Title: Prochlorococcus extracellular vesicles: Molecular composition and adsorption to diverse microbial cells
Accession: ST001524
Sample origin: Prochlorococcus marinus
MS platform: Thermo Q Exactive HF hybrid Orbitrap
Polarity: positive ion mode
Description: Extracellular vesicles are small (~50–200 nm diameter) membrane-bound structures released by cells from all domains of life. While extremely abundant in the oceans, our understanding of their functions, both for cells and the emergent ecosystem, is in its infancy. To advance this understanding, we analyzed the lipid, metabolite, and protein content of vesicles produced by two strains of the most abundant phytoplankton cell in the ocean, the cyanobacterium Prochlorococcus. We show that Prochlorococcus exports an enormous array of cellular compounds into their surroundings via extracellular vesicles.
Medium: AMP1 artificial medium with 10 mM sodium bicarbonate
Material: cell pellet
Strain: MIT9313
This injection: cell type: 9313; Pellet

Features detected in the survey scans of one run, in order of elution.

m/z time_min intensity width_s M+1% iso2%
360.202 2.58 1.8e5 5 - -
259.115 2.58 1.7e5 7 - -
251.085 2.58 1.5e5 10 - -
155.118 2.58 1.3e5 12 - -
142.086 2.58 9.3e4 9 - -
230.059 2.59 5.5e5 5 - -
216.159 2.59 5.3e5 7 - -
176.128 2.59 5.2e5 4 - -
165.112 2.59 3.6e5 6 - -
235.015 2.59 3.4e5 5 - -
254.059 2.59 2.9e5 5 - -
337.105 2.59 2.7e5 6 - -
340.197 2.59 2.3e5 6 - -
276.041 2.59 2.3e5 5 - -
299.149 2.59 1.9e5 5 - -
107.071 2.59 1.2e5 6 - -
138.092 2.59 9.4e4 22 - -
240.171 2.59 8.9e4 4 - -
89.060 2.61 6.9e5 7 - -
141.066 2.61 5.3e5 5 - -
201.160 2.61 4.9e5 4 - -
223.053 2.61 4.6e5 4 - -
174.112 2.61 3.9e5 5 - -
301.125 2.61 3.8e5 4 - -
223.142 2.61 3.4e5 6 - -
184.133 2.61 2.5e5 4 - -
172.087 2.61 1.9e5 14 - -
172.097 2.61 1.0e5 7 - -
253.191 2.61 1.0e5 5 - -
164.040 2.62 7.6e5 13 - -
131.060 2.62 7.5e5 5 - -
229.154 2.62 7.3e5 4 - -
523.163 2.62 6.9e5 5 - -
239.139 2.62 6.7e5 5 - -
106.066 2.62 6.1e5 7 - -
358.207 2.62 5.9e5 3 - -
84.081 2.62 5.2e5 6 - -
579.416 2.62 5.0e5 5 24 -
446.259 2.62 4.9e5 4 - -
261.121 2.62 4.6e5 3 - -
207.113 2.62 4.5e5 4 - -
174.103 2.62 4.4e5 5 - -
132.680 2.62 4.1e5 4 - -
146.117 2.62 4.0e5 9 - -
383.056 2.62 3.9e5 4 - -
313.187 2.62 3.9e5 3 - -
133.473 2.62 3.8e5 4 - -
201.440 2.62 3.7e5 3 - -
123.117 2.62 3.5e5 6 - -
239.085 2.62 3.5e5 4 - -
210.160 2.62 3.4e5 4 - -
202.925 2.62 3.4e5 3 - -
520.086 2.62 3.2e5 5 - -
653.333 2.62 2.9e5 4 - -
224.083 2.62 2.9e5 6 - -
584.229 2.62 2.8e5 5 - -
184.170 2.62 2.6e5 18 - -
371.363 2.62 2.5e5 6 - -
441.110 2.62 2.4e5 6 - -
85.065 2.62 2.3e5 7 - -
182.092 2.62 2.3e5 4 - -
296.170 2.62 2.2e5 3 - -
227.176 2.62 2.1e5 5 - -
142.123 2.62 2.1e5 9 - -
311.096 2.62 1.8e5 5 - -
116.071 2.62 1.5e5 8 - -
263.139 2.62 1.4e5 5 - -
300.192 2.62 1.4e5 5 - -
439.330 2.62 1.3e5 3 - -
166.086 2.62 1.1e5 7 - -
280.157 2.62 1.0e5 5 - -
163.087 2.62 8.3e4 23 - -
211.144 2.64 3.2e5 7 - -
272.295 2.64 3.1e5 17 - -
124.041 2.64 2.7e5 28 - -
110.060 2.64 2.7e5 18 - -
187.144 2.64 2.7e5 5 - -
269.071 2.64 2.3e5 11 - -
206.175 2.64 2.0e5 5 - -
128.107 2.64 1.8e5 14 - -
434.986 2.64 7.5e4 20 - -
190.107 2.65 5.7e5 19 - -
168.113 2.65 4.5e5 9 - -
314.181 2.65 2.9e5 4 - -
295.101 2.65 1.9e5 14 - -
555.051 2.65 1.4e5 8 - -
359.045 2.65 1.2e5 10 - -
165.067 2.67 6.3e5 32 - -
407.374 2.67 1.7e5 6 - -
95.044 2.67 1.3e5 8 - -
274.057 2.67 1.3e5 26 - -
392.001 2.67 1.1e5 19 - -
451.026 2.68 1.6e5 14 - -
259.255 2.68 1.3e5 5 - -
251.223 2.68 1.1e5 34 - -
390.003 2.70 3.0e5 15 - -
394.012 2.70 1.9e5 12 - -
410.000 2.70 1.2e5 10 - -
427.977 2.70 1.1e5 16 37 -
182.078 2.70 1.1e5 20 - -
